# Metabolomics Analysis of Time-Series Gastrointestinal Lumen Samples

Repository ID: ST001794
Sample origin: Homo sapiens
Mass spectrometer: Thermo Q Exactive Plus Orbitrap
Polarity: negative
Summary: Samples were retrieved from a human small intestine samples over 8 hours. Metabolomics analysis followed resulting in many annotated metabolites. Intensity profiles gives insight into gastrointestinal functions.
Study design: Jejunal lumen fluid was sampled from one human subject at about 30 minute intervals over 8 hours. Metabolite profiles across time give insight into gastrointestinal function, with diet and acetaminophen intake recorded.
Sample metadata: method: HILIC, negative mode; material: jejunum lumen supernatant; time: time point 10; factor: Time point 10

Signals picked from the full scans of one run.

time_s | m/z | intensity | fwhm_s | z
70 | 331.0479 | 2.4e5 | 2 | 1
70 | 427.0322 | 2.1e5 | 2 | 1
70 | 155.0697 | 1.8e5 | 2 | -
70 | 303.0167 | 1.8e5 | 2 | 1
70 | 299.0218 | 1.5e5 | 3 | -
70 | 343.1283 | 1.5e5 | 2 | 1
70 | 341.0321 | 1.2e5 | 3 | -
70 | 230.0115 | 1.1e5 | 2 | -
70 | 168.0398 | 8.7e4 | 2 | -
70 | 361.1392 | 8.6e4 | 3 | -
71 | 293.1747 | 4.4e5 | 2 | 1
71 | 287.0219 | 4.0e5 | 2 | 1
71 | 233.0112 | 3.6e5 | 2 | -
71 | 171.1010 | 2.2e5 | 3 | 1
71 | 305.0323 | 1.9e5 | 2 | -
71 | 306.9905 | 4.5e5 | 2 | 1
71 | 410.1262 | 2.6e5 | 2 | 1
71 | 345.1441 | 1.9e5 | 4 | 1
71 | 197.8064 | 8.6e4 | 8 | -
71 | 245.0918 | 8.6e4 | 3 | -
71 | 385.0211 | 8.3e4 | 3 | -
72 | 89.0227 | 5.6e5 | 9 | 1
72 | 373.0218 | 5.1e5 | 3 | 1
72 | 339.0164 | 4.2e5 | 2 | 1
72 | 338.0690 | 3.3e5 | 3 | 1
72 | 283.1076 | 3.4e5 | 2 | -
72 | 392.1158 | 1.6e5 | 2 | 1
72 | 245.0113 | 1.6e5 | 2 | -
72 | 202.0165 | 1.4e5 | 2 | -
72 | 301.1180 | 8.5e4 | 2 | -
73 | 115.9190 | 6.7e5 | 2 | -
73 | 211.0962 | 4.7e5 | 2 | 1
73 | 325.0373 | 3.4e5 | 3 | 1
73 | 107.0234 | 1.5e5 | 2 | -
73 | 144.9217 | 5.1e5 | 5 | -
73 | 113.0226 | 3.8e5 | 2 | 1
73 | 195.0647 | 2.1e5 | 3 | 1
73 | 275.0220 | 1.9e5 | 3 | 1
73 | 213.0139 | 1.5e5 | 1 | -
73 | 331.0116 | 1.3e5 | 6 | 1
73 | 153.8669 | 1.0e5 | 8 | -
73 | 127.0132 | 8.9e4 | 2 | -
73 | 309.0061 | 8.3e4 | 2 | -
73 | 277.0705 | 5.0e5 | 3 | 1
73 | 65.0129 | 2.9e5 | 18 | -
73 | 441.1203 | 1.7e5 | 2 | -
73 | 375.2404 | 9.1e4 | 2 | -
74 | 313.2372 | 1.9e5 | 3 | 1
74 | 315.2526 | 1.8e5 | 2 | 1
74 | 267.1591 | 1.5e5 | 2 | -
74 | 239.9959 | 1.4e5 | 3 | -
74 | 204.9798 | 6.6e5 | 2 | 1
74 | 274.9856 | 2.7e5 | 2 | -
74 | 167.0697 | 2.3e5 | 2 | 1
74 | 357.0272 | 1.7e5 | 2 | 1
74 | 209.0841 | 1.6e5 | 2 | -
74 | 369.0270 | 9.5e4 | 6 | -
74 | 140.9844 | 9.1e4 | 11 | -
75 | 353.0322 | 3.4e5 | 2 | 1
75 | 367.0113 | 2.7e5 | 3 | 1
75 | 340.0811 | 2.2e5 | 2 | 1
75 | 242.9956 | 1.1e5 | 3 | -
75 | 422.1262 | 1.1e5 | 2 | -
75 | 376.0579 | 9.8e4 | 2 | -
75 | 197.0076 | 9.2e4 | 2 | -
75 | 267.1128 | 8.4e4 | 5 | -
75 | 185.0440 | 6.2e5 | 3 | 1
75 | 171.1010 | 5.6e5 | 2 | 1
75 | 355.0479 | 1.8e5 | 2 | -
75 | 311.2215 | 1.4e5 | 2 | -
75 | 386.0865 | 1.2e5 | 2 | 1
75 | 195.0284 | 9.2e4 | 3 | -
75 | 176.9847 | 1.6e5 | 2 | -
75 | 258.9906 | 1.5e5 | 5 | -
75 | 223.0598 | 1.5e5 | 4 | -
76 | 366.1000 | 5.2e5 | 2 | 1
76 | 261.0063 | 4.6e5 | 2 | 1
76 | 303.0167 | 1.9e5 | 4 | 1
76 | 313.0011 | 1.9e5 | 4 | 1
76 | 221.0805 | 1.1e5 | 2 | -
76 | 124.9975 | 8.6e4 | 2 | -
76 | 403.1051 | 2.8e5 | 2 | 1
76 | 345.1076 | 2.0e5 | 2 | 1
76 | 381.0843 | 1.8e5 | 2 | -
76 | 327.0167 | 1.6e5 | 2 | 1
76 | 327.0972 | 1.4e5 | 2 | -
76 | 393.0634 | 1.1e5 | 2 | -
76 | 322.9853 | 1.0e5 | 2 | -
76 | 391.1133 | 9.6e4 | 2 | -
76 | 327.2163 | 9.6e4 | 2 | -
76 | 227.0771 | 9.2e4 | 2 | -
76 | 351.0529 | 8.7e4 | 3 | -
77 | 262.9856 | 3.4e5 | 2 | -
77 | 329.0323 | 3.0e5 | 4 | 1
77 | 134.8634 | 2.7e5 | 8 | -
77 | 100.9895 | 9.1e4 | 2 | -
77 | 183.0283 | 8.6e4 | 3 | -
77 | 144.9217 | 5.8e5 | 3 | -
77 | 355.0115 | 3.6e5 | 2 | 1
77 | 495.0947 | 3.4e5 | 2 | 1
77 | 61.9867 | 3.3e5 | 9 | -
77 | 273.0064 | 3.2e5 | 3 | 1
77 | 169.8324 | 3.0e5 | 7 | -
77 | 258.0066 | 2.8e5 | 2 | 1
77 | 167.8350 | 2.6e5 | 7 | -
77 | 427.1777 | 1.1e5 | 2 | -
77 | 314.0327 | 9.2e4 | 2 | -
77 | 339.1983 | 6.3e5 | 3 | 1
77 | 132.8661 | 3.7e5 | 8 | -
77 | 274.9857 | 2.5e5 | 2 | 1
77 | 134.8929 | 2.0e5 | 7 | -
77 | 171.8299 | 1.4e5 | 7 | -
77 | 218.9955 | 1.4e5 | 2 | -
77 | 415.1413 | 1.3e5 | 2 | -
77 | 157.0853 | 1.3e5 | 2 | -
77 | 141.0540 | 1.2e5 | 3 | -
77 | 136.8614 | 1.2e5 | 8 | -
77 | 239.0119 | 1.0e5 | 3 | -
77 | 315.0167 | 1.0e5 | 5 | -
77 | 116.9191 | 1.0e5 | 9 | -
77 | 160.9339 | 9.0e4 | 9 | -
77 | 127.0020 | 8.4e4 | 2 | -
78 | 306.9905 | 2.5e5 | 2 | 1
78 | 191.0447 | 2.0e5 | 2 | -
78 | 405.0481 | 1.7e5 | 2 | -
78 | 380.9906 | 1.5e5 | 2 | -
78 | 301.0009 | 1.2e5 | 3 | -
78 | 203.0118 | 1.2e5 | 3 | -
78 | 312.0169 | 1.1e5 | 3 | -
78 | 129.0539 | 8.6e4 | 4 | -
78 | 437.0893 | 2.5e5 | 2 | 1
78 | 398.1259 | 9.5e4 | 2 | -
79 | 343.2110 | 9.0e4 | 2 | -
79 | 555.2973 | 2.5e5 | 2 | 1
79 | 173.1167 | 1.3e5 | 2 | -
80 | 399.1464 | 6.9e5 | 2 | 1
80 | 337.7385 | 5.0e5 | 2 | -
80 | 258.9906 | 4.0e5 | 2 | 2
80 | 438.6474 | 3.3e5 | 2 | -
80 | 425.0529 | 3.0e5 | 2 | -
80 | 227.8291 | 2.3e5 | 2 | -
80 | 252.9983 | 2.1e5 | 2 | -
80 | 313.8372 | 1.7e5 | 2 | -
80 | 253.8081 | 1.6e5 | 2 | -
80 | 440.6429 | 1.3e5 | 2 | -
80 | 396.1108 | 1.1e5 | 2 | -
80 | 505.0103 | 1.0e5 | 2 | -
80 | 224.8345 | 9.4e4 | 2 | -
80 | 588.0020 | 3.1e5 | 2 | 1
80 | 293.0654 | 2.1e5 | 2 | -
80 | 245.8030 | 1.1e5 | 3 | -
80 | 443.6419 | 9.3e4 | 2 | -
80 | 590.0258 | 6.8e5 | 2 | 1
80 | 209.0441 | 4.8e5 | 5 | 1
80 | 94.0280 | 2.1e5 | 2 | -
80 | 297.0061 | 2.0e5 | 2 | 1
80 | 395.1881 | 1.8e5 | 1 | -
80 | 243.1590 | 1.7e5 | 2 | -
80 | 368.0428 | 1.7e5 | 2 | -
80 | 270.2064 | 9.9e4 | 2 | -
81 | 224.8021 | 4.2e5 | 2 | -
81 | 103.7577 | 3.6e5 | 2 | -
81 | 226.7998 | 3.1e5 | 2 | -
81 | 103.7600 | 1.8e5 | 2 | -
81 | 170.9741 | 1.5e5 | 2 | -
81 | 218.9955 | 1.4e5 | 3 | -
81 | 394.0951 | 1.2e5 | 3 | -
81 | 115.9190 | 4.8e5 | 1 | -
81 | 335.0755 | 2.1e5 | 2 | 1
81 | 161.0233 | 1.3e5 | 2 | -
81 | 272.0222 | 1.3e5 | 3 | -
81 | 483.0190 | 1.0e5 | 2 | -
81 | 289.0011 | 8.4e4 | 2 | -
81 | 185.0803 | 4.3e5 | 2 | 1
81 | 181.0126 | 2.0e5 | 4 | -
81 | 235.0599 | 1.7e5 | 13 | -
81 | 712.5497 | 1.1e5 | 2 | -
82 | 89.0227 | 4.3e5 | 1 | -
82 | 199.0597 | 1.6e5 | 4 | -
82 | 315.1799 | 1.4e5 | 2 | -
82 | 159.1010 | 1.3e5 | 4 | -
82 | 115.0132 | 9.5e4 | 2 | -
82 | 423.1468 | 9.2e4 | 2 | -
82 | 206.9954 | 4.9e5 | 2 | -
82 | 367.0113 | 3.8e5 | 2 | -
82 | 171.0646 | 1.9e5 | 2 | -
82 | 225.0115 | 9.4e4 | 1 | -
83 | 126.9033 | 6.0e5 | 3 | -
83 | 166.0491 | 2.2e5 | 2 | -
83 | 233.0442 | 1.8e5 | 2 | -
83 | 435.0153 | 1.7e5 | 1 | 1
83 | 172.9897 | 1.6e5 | 2 | -
83 | 331.0479 | 1.5e5 | 2 | -
83 | 229.1431 | 1.3e5 | 2 | -
83 | 61.5012 | 1.1e5 | 2 | -
83 | 128.9999 | 9.1e4 | 2 | -
83 | 299.9177 | 8.7e4 | 1 | -
83 | 191.0447 | 8.5e4 | 3 | -
83 | 221.0441 | 4.1e5 | 2 | 1
83 | 349.0914 | 2.6e5 | 2 | 1
